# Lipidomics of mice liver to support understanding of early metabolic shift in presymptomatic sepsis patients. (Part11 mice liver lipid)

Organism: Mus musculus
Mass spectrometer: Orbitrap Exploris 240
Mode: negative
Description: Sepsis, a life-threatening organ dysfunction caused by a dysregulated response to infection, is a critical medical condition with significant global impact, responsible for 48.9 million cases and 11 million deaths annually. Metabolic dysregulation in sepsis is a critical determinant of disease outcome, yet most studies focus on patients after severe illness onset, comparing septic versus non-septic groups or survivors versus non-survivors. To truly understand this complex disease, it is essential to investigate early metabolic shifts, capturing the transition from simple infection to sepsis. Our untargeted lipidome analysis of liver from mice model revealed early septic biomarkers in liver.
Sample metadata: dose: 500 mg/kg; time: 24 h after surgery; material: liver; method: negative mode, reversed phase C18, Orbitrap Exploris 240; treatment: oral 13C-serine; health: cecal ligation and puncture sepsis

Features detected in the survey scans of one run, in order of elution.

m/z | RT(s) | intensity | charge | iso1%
869.555 | 405 | 1.2e5 | - | -
212.894 | 405 | 9.5e4 | - | -
937.535 | 405 | 5.8e4 | - | -
607.328 | 405 | 3.1e5 | - | -
728.108 | 405 | 1.4e5 | - | -
212.644 | 405 | 1.3e5 | - | -
877.215 | 405 | 1.2e5 | - | -
712.492 | 405 | 1.1e5 | - | -
227.494 | 405 | 9.9e4 | - | -
1001.491 | 405 | 9.1e4 | - | -
922.559 | 405 | 8.9e4 | - | -
996.492 | 406 | 1.6e5 | - | -
966.543 | 406 | 1.5e5 | - | -
201.071 | 406 | 1.4e5 | - | -
377.272 | 406 | 1.4e5 | - | -
878.216 | 406 | 1.1e5 | - | -
820.156 | 406 | 9.5e4 | - | -
998.493 | 407 | 1.9e5 | 1 | 69
985.541 | 407 | 1.8e5 | - | -
729.507 | 407 | 1.6e5 | - | -
1042.491 | 407 | 1.5e5 | - | -
791.541 | 407 | 1.3e5 | - | -
522.195 | 407 | 1.2e5 | - | -
1051.513 | 407 | 7.8e4 | - | -
806.493 | 407 | 6.7e4 | - | -
905.529 | 407 | 6.6e4 | - | -
417.207 | 407 | 8.7e4 | - | -
344.135 | 407 | 8.0e4 | - | -
318.023 | 407 | 7.9e4 | - | -
983.527 | 408 | 2.1e5 | - | -
967.544 | 408 | 9.7e4 | - | -
535.289 | 408 | 8.7e4 | - | -
1002.507 | 408 | 2.2e5 | 1 | 65
984.539 | 408 | 2.2e5 | - | -
1056.538 | 408 | 1.6e5 | - | -
608.330 | 408 | 1.3e5 | - | -
1080.528 | 408 | 1.2e5 | 1 | 60
1037.494 | 408 | 1.2e5 | - | -
1067.485 | 408 | 8.3e4 | - | -
1240.431 | 408 | 7.2e4 | - | -
995.494 | 408 | 7.1e4 | - | -
960.481 | 408 | 6.2e4 | - | -
970.493 | 409 | 2.6e5 | 1 | 70
1054.523 | 409 | 1.8e5 | - | -
803.106 | 409 | 1.7e5 | 1 | 72
904.526 | 409 | 1.6e5 | - | -
1109.474 | 409 | 1.3e5 | - | -
790.543 | 409 | 1.2e5 | - | -
992.488 | 409 | 1.1e5 | - | -
770.513 | 409 | 1.0e5 | 1 | 69
281.950 | 409 | 7.9e4 | - | -
445.238 | 409 | 7.0e4 | - | -
205.988 | 409 | 6.6e4 | - | -
227.492 | 409 | 6.3e4 | - | -
1148.511 | 409 | 6.0e4 | - | -
965.543 | 410 | 2.8e5 | - | -
997.504 | 410 | 1.2e5 | - | -
300.013 | 410 | 9.2e4 | - | -
989.545 | 410 | 6.2e4 | - | -
507.294 | 410 | 5.7e4 | - | -
909.523 | 410 | 1.8e5 | - | -
976.505 | 410 | 1.5e5 | 1 | 49
1065.489 | 410 | 1.3e5 | 1 | 78
465.247 | 410 | 1.3e5 | - | -
750.529 | 410 | 1.2e5 | - | -
1112.481 | 410 | 7.4e4 | - | -
1038.482 | 411 | 1.8e5 | 1 | 70
1178.463 | 411 | 1.7e5 | 1 | 68
910.514 | 411 | 1.5e5 | 1 | 75
1246.450 | 411 | 9.6e4 | 1 | 61
1132.469 | 411 | 9.0e4 | - | -
1184.481 | 411 | 7.8e4 | 1 | 105
1070.495 | 411 | 6.6e4 | - | -
1100.446 | 411 | 5.6e4 | - | -
993.493 | 412 | 8.2e4 | 1 | 55
1168.436 | 412 | 6.0e4 | - | -
440.910 | 412 | 5.9e4 | - | -
814.560 | 412 | 2.3e5 | - | -
512.166 | 412 | 1.2e5 | 1 | 29
1106.467 | 412 | 1.0e5 | 1 | 69
1044.495 | 412 | 7.5e4 | - | -
1200.454 | 412 | 6.7e4 | 1 | 67
203.978 | 412 | 6.7e4 | - | -
252.997 | 413 | 2.7e5 | - | -
211.949 | 413 | 1.1e5 | - | -
565.281 | 413 | 1.1e5 | 1 | 48
271.921 | 413 | 8.3e4 | - | -
258.952 | 413 | 6.6e4 | - | -
204.974 | 414 | 2.7e5 | - | -
675.520 | 414 | 7.8e4 | - | -
308.908 | 414 | 9.6e4 | - | -
274.960 | 414 | 8.7e4 | - | -
222.985 | 414 | 7.0e4 | - | -
215.868 | 415 | 2.2e5 | - | -
239.949 | 415 | 1.9e5 | - | -
225.897 | 415 | 1.7e5 | - | -
217.866 | 415 | 1.5e5 | - | -
502.137 | 415 | 1.4e5 | - | -
504.135 | 415 | 1.0e5 | - | -
229.920 | 415 | 1.0e5 | - | -
313.054 | 415 | 9.4e4 | - | -
231.917 | 415 | 9.3e4 | - | -
263.889 | 415 | 8.1e4 | - | -
783.640 | 416 | 2.4e5 | 1 | 35
495.244 | 416 | 8.2e4 | - | -
246.965 | 416 | 5.9e4 | - | -
271.007 | 416 | 2.0e5 | - | -
257.955 | 417 | 9.0e4 | - | -
709.481 | 417 | 8.7e4 | 1 | 51
1204.477 | 417 | 8.5e4 | - | -
885.550 | 417 | 6.7e4 | - | -
300.004 | 417 | 6.0e4 | - | -
228.960 | 418 | 2.6e5 | - | -
306.937 | 418 | 1.5e5 | - | -
212.946 | 418 | 7.6e4 | - | -
1029.530 | 418 | 6.0e4 | - | -
986.469 | 418 | 2.1e5 | 1 | 66
1142.509 | 418 | 1.4e5 | 1 | 69
1058.543 | 418 | 6.6e4 | 1 | 71
1010.552 | 418 | 6.1e4 | 1 | 78
1091.505 | 418 | 5.6e4 | 1 | 88
928.539 | 419 | 1.8e5 | 1 | 74
893.564 | 419 | 1.4e5 | 1 | 75
1136.491 | 419 | 1.1e5 | - | -
960.536 | 419 | 1.1e5 | 1 | 85
543.224 | 419 | 9.2e4 | 1 | 30
467.190 | 419 | 8.9e4 | - | -
859.521 | 419 | 8.7e4 | - | -
872.484 | 419 | 6.6e4 | 1 | 55
1038.549 | 419 | 6.4e4 | 1 | 48
1272.465 | 419 | 6.2e4 | - | -
260.932 | 419 | 5.8e4 | - | -
1080.470 | 419 | 5.8e4 | 1 | 85
866.546 | 420 | 3.4e5 | - | -
1012.550 | 420 | 3.0e5 | 1 | 58
1074.521 | 420 | 3.0e5 | 1 | 63
924.498 | 420 | 2.2e5 | 1 | 62
1054.458 | 420 | 1.1e5 | 1 | 74
1028.523 | 420 | 1.0e5 | - | -
950.499 | 420 | 9.4e4 | 1 | 76
954.477 | 420 | 7.7e4 | 1 | 61
1018.494 | 420 | 7.5e4 | 1 | 74
892.487 | 420 | 7.1e4 | 1 | 76
932.496 | 420 | 6.6e4 | 1 | 94
1048.438 | 420 | 6.3e4 | 1 | 69
231.871 | 420 | 6.1e4 | - | -
918.481 | 420 | 3.5e5 | 1 | 60
254.957 | 420 | 1.7e5 | - | -
990.556 | 420 | 1.1e5 | 1 | 77
979.450 | 420 | 6.3e4 | 1 | 54
1090.493 | 420 | 5.7e4 | - | -
348.984 | 421 | 7.7e4 | - | -
712.492 | 421 | 6.2e4 | - | -
229.874 | 422 | 1.4e5 | - | -
494.106 | 422 | 1.0e5 | - | -
1137.493 | 422 | 6.0e4 | 1 | 61
261.892 | 424 | 1.2e5 | - | -
209.834 | 424 | 6.9e4 | - | -
303.939 | 424 | 6.8e4 | - | -
434.872 | 425 | 1.1e5 | - | -
342.051 | 425 | 6.1e4 | - | -
205.840 | 426 | 2.1e5 | - | -
207.837 | 426 | 2.0e5 | - | -
372.901 | 426 | 1.7e5 | - | -
310.931 | 426 | 1.7e5 | - | -
502.859 | 426 | 1.1e5 | - | -
321.904 | 426 | 8.0e4 | - | -
232.915 | 426 | 5.8e4 | - | -
440.889 | 426 | 2.1e5 | - | -
576.863 | 426 | 7.2e4 | - | -
638.834 | 426 | 6.5e4 | - | -
300.902 | 426 | 5.8e4 | - | -
288.936 | 427 | 2.2e5 | 1 | 17
508.876 | 427 | 1.3e5 | - | -
378.918 | 427 | 1.3e5 | - | -
294.885 | 427 | 1.1e5 | - | -
226.966 | 427 | 7.2e4 | - | -
570.846 | 428 | 1.1e5 | - | -
248.900 | 428 | 1.0e5 | - | -
221.842 | 428 | 2.9e5 | - | -
701.297 | 428 | 1.7e5 | 1 | 49
790.539 | 428 | 1.5e5 | 1 | 53
896.089 | 428 | 1.4e5 | 1 | 59
257.819 | 428 | 1.4e5 | - | -
906.117 | 428 | 1.0e5 | 1 | 67
212.911 | 428 | 6.7e4 | - | -
720.222 | 428 | 5.6e4 | 1 | 68
255.822 | 429 | 1.4e5 | - | -
844.532 | 429 | 9.3e4 | 1 | 50
859.198 | 429 | 6.5e4 | 1 | 63
1235.436 | 430 | 7.0e4 | - | -
1167.448 | 430 | 1.2e5 | 1 | 77
248.960 | 430 | 1.0e5 | - | -
1073.465 | 430 | 8.8e4 | - | -
1219.466 | 430 | 7.6e4 | - | -
732.497 | 430 | 7.0e4 | 1 | 39
223.840 | 430 | 6.4e4 | - | -
1145.462 | 430 | 6.3e4 | - | -
943.507 | 431 | 2.2e5 | 1 | 65
1151.480 | 431 | 1.6e5 | 1 | 46
1089.511 | 431 | 1.3e5 | 1 | 39
1037.496 | 431 | 7.2e4 | - | -
1005.495 | 432 | 2.0e5 | - | -
1030.466 | 432 | 1.5e5 | - | -
622.466 | 432 | 1.5e5 | 1 | 46
1099.462 | 432 | 1.2e5 | 1 | 80
299.919 | 432 | 9.4e4 | - | -
971.525 | 432 | 8.7e4 | - | -
1027.479 | 432 | 8.2e4 | - | -
1011.496 | 432 | 7.4e4 | - | -
983.517 | 432 | 3.1e5 | 1 | 56
585.329 | 432 | 3.1e5 | 1 | 50
554.479 | 432 | 1.9e5 | 1 | 33
985.472 | 432 | 1.1e5 | - | -
817.158 | 432 | 6.5e4 | - | -
421.226 | 433 | 2.5e5 | 1 | 38
969.510 | 433 | 2.0e5 | - | -
999.528 | 433 | 1.5e5 | - | -
973.521 | 433 | 1.4e5 | - | -
962.471 | 433 | 1.1e5 | - | -
544.450 | 433 | 9.4e4 | - | -
265.148 | 433 | 7.9e4 | - | -
976.427 | 433 | 6.4e4 | - | -
821.469 | 433 | 1.2e5 | - | -
1092.494 | 433 | 9.4e4 | - | -
1086.481 | 433 | 8.1e4 | - | -
571.468 | 433 | 7.6e4 | - | -
231.932 | 434 | 2.5e5 | - | -
343.994 | 434 | 1.9e5 | - | -
344.135 | 434 | 9.6e4 | - | -
593.122 | 434 | 7.3e4 | - | -
201.071 | 435 | 2.3e5 | - | -
203.074 | 435 | 2.2e5 | - | -
297.153 | 435 | 1.4e5 | - | -
895.472 | 435 | 1.4e5 | - | -
825.503 | 435 | 1.3e5 | - | -
910.440 | 435 | 1.3e5 | - | -
227.494 | 435 | 1.1e5 | - | -
909.444 | 435 | 9.2e4 | - | -
897.554 | 435 | 8.2e4 | - | -
949.440 | 435 | 2.1e5 | - | -
277.184 | 435 | 1.1e5 | - | -
291.200 | 435 | 9.8e4 | - | -
960.540 | 437 | 8.8e4 | - | -
910.523 | 437 | 1.5e5 | - | -
907.433 | 437 | 1.4e5 | - | -
862.433 | 437 | 1.4e5 | - | -
206.643 | 437 | 7.4e4 | - | -
902.591 | 438 | 2.3e5 | 1 | 56
976.486 | 438 | 8.1e4 | - | -
915.462 | 438 | 7.9e4 | - | -
876.491 | 439 | 2.9e5 | 1 | 64
911.570 | 439 | 2.6e5 | 1 | 51
686.484 | 439 | 1.2e5 | - | -
976.426 | 439 | 1.1e5 | - | -
846.468 | 439 | 3.2e5 | 1 | 73
908.438 | 439 | 1.2e5 | - | -
1086.475 | 439 | 1.1e5 | 1 | 70
953.433 | 439 | 9.1e4 | - | -
944.476 | 439 | 8.0e4 | - | -
896.488 | 440 | 3.1e5 | 1 | 58
925.486 | 440 | 2.4e5 | 1 | 41
843.550 | 440 | 2.2e5 | 1 | 71
909.449 | 440 | 1.2e5 | - | -
978.509 | 440 | 1.1e5 | - | -
946.491 | 440 | 1.1e5 | 1 | 57
449.313 | 440 | 8.2e4 | - | -
918.432 | 440 | 8.2e4 | - | -
344.135 | 440 | 7.5e4 | - | -
1030.522 | 440 | 7.3e4 | 1 | 102
1056.530 | 440 | 6.5e4 | - | -
1008.527 | 440 | 6.4e4 | - | -
293.177 | 440 | 6.0e4 | - | -
1024.504 | 441 | 3.4e5 | 1 | 64
820.466 | 441 | 3.1e5 | 1 | 61
878.522 | 441 | 2.6e5 | 1 | 66
1022.424 | 441 | 2.0e5 | 1 | 62
882.452 | 441 | 1.8e5 | - | -
940.540 | 441 | 1.8e5 | 1 | 57
884.518 | 441 | 1.5e5 | - | -
914.458 | 441 | 1.3e5 | - | -
966.469 | 441 | 1.2e5 | - | -
974.466 | 441 | 1.0e5 | - | -
992.478 | 441 | 1.0e5 | - | -
978.439 | 441 | 7.1e4 | - | -
911.443 | 441 | 6.8e4 | - | -
362.875 | 441 | 5.8e4 | - | -
962.535 | 441 | 3.0e5 | 1 | 53
1028.440 | 441 | 1.9e5 | 1 | 49
1092.493 | 441 | 1.3e5 | 1 | 55
1090.412 | 441 | 1.2e5 | 1 | 78
888.453 | 441 | 9.2e4 | - | -
1007.448 | 441 | 7.0e4 | - | -
966.408 | 441 | 6.7e4 | - | -
746.513 | 442 | 1.3e5 | - | -
1096.430 | 442 | 9.5e4 | - | -
968.485 | 442 | 8.9e4 | - | -
1154.463 | 442 | 7.9e4 | 1 | 72
951.432 | 442 | 7.5e4 | - | -
299.919 | 442 | 5.8e4 | - | -
952.507 | 443 | 8.1e4 | - | -
1014.479 | 443 | 6.3e4 | - | -
959.528 | 443 | 5.7e4 | - | -
229.874 | 443 | 1.5e5 | - | -
512.166 | 443 | 1.4e5 | - | -
211.949 | 443 | 6.5e4 | - | -
1108.473 | 443 | 6.4e4 | - | -
241.946 | 443 | 5.6e4 | - | -
221.842 | 444 | 2.4e5 | - | -
215.868 | 444 | 1.7e5 | - | -
239.949 | 444 | 1.5e5 | - | -
225.897 | 444 | 1.5e5 | - | -
205.840 | 444 | 1.3e5 | - | -
229.921 | 444 | 9.0e4 | - | -
271.921 | 444 | 8.9e4 | - | -
308.908 | 444 | 7.5e4 | - | -
1040.486 | 444 | 7.2e4 | - | -
263.889 | 444 | 7.0e4 | - | -
507.294 | 444 | 6.4e4 | - | -
246.965 | 444 | 5.8e4 | - | -
226.966 | 444 | 5.6e4 | - | -
242.943 | 445 | 2.1e5 | - | -
502.137 | 445 | 1.5e5 | 1 | 26
440.889 | 445 | 1.3e5 | - | -
207.837 | 445 | 1.2e5 | - | -
261.892 | 445 | 8.6e4 | - | -
217.866 | 445 | 8.1e4 | - | -
231.918 | 445 | 6.4e4 | - | -
300.013 | 445 | 6.0e4 | - | -
973.507 | 445 | 5.9e4 | - | -
212.946 | 445 | 5.8e4 | - | -
222.985 | 445 | 5.6e4 | - | -
288.936 | 445 | 1.6e5 | - | -
492.109 | 445 | 9.8e4 | 1 | 30
372.901 | 445 | 9.8e4 | - | -
310.931 | 445 | 8.9e4 | - | -
378.918 | 445 | 8.8e4 | - | -
257.819 | 445 | 8.8e4 | - | -
313.054 | 445 | 8.5e4 | - | -
274.960 | 445 | 5.8e4 | - | -
348.984 | 445 | 5.6e4 | - | -
341.049 | 446 | 3.5e5 | - | -
228.960 | 446 | 2.0e5 | - | -
1050.521 | 446 | 1.8e5 | 1 | 65
306.937 | 446 | 1.5e5 | - | -
248.960 | 446 | 1.0e5 | - | -
255.822 | 446 | 7.9e4 | - | -
502.859 | 446 | 7.9e4 | - | -
815.504 | 446 | 7.8e4 | - | -
508.876 | 446 | 5.7e4 | - | -
570.846 | 446 | 5.7e4 | - | -
982.533 | 447 | 3.2e5 | 1 | 62
254.957 | 447 | 1.4e5 | - | -
903.150 | 447 | 1.1e5 | - | -
1116.426 | 447 | 7.5e4 | - | -
248.900 | 447 | 6.2e4 | - | -
467.189 | 447 | 6.1e4 | - | -
925.500 | 447 | 1.7e5 | 1 | 68
988.547 | 447 | 1.7e5 | 1 | 71
886.489 | 447 | 1.4e5 | 1 | 52
897.185 | 447 | 1.4e5 | 1 | 86
905.149 | 447 | 1.2e5 | - | -
1118.506 | 447 | 8.3e4 | 1 | 58
963.473 | 447 | 8.1e4 | - | -
543.224 | 447 | 7.3e4 | - | -
434.871 | 447 | 7.0e4 | - | -
258.952 | 447 | 6.4e4 | - | -
231.871 | 447 | 6.1e4 | - | -
749.581 | 448 | 3.1e5 | 1 | 64
896.184 | 448 | 1.5e5 | - | -
1054.455 | 448 | 1.3e5 | 1 | 59
902.503 | 448 | 1.3e5 | - | -
1048.440 | 448 | 1.3e5 | 1 | 91
904.152 | 448 | 1.2e5 | - | -
895.485 | 448 | 1.2e5 | - | -
900.493 | 448 | 1.1e5 | 1 | 64
877.477 | 448 | 9.8e4 | - | -
904.537 | 448 | 9.5e4 | 1 | 56
869.566 | 448 | 9.3e4 | - | -
1112.491 | 448 | 7.3e4 | - | -
1047.438 | 448 | 5.7e4 | - | -
947.182 | 449 | 3.0e5 | 1 | 89
986.469 | 449 | 2.9e5 | 1 | 69
597.484 | 449 | 1.6e5 | - | -
872.486 | 449 | 1.3e5 | 1 | 62
932.106 | 449 | 1.2e5 | 1 | 74
834.523 | 449 | 1.0e5 | 1 | 62
1092.425 | 449 | 7.6e4 | - | -
970.492 | 449 | 6.9e4 | 1 | 74
514.164 | 449 | 6.0e4 | - | -
842.546 | 449 | 1.9e5 | - | -
522.195 | 449 | 8.3e4 | - | -
940.472 | 449 | 6.9e4 | - | -
966.554 | 449 | 6.7e4 | - | -
669.382 | 449 | 6.2e4 | - | -
845.550 | 449 | 6.0e4 | - | -
281.950 | 449 | 5.6e4 | - | -
570.466 | 450 | 2.9e5 | 1 | 42
908.463 | 450 | 9.6e4 | 1 | 45
927.506 | 450 | 7.1e4 | - | -
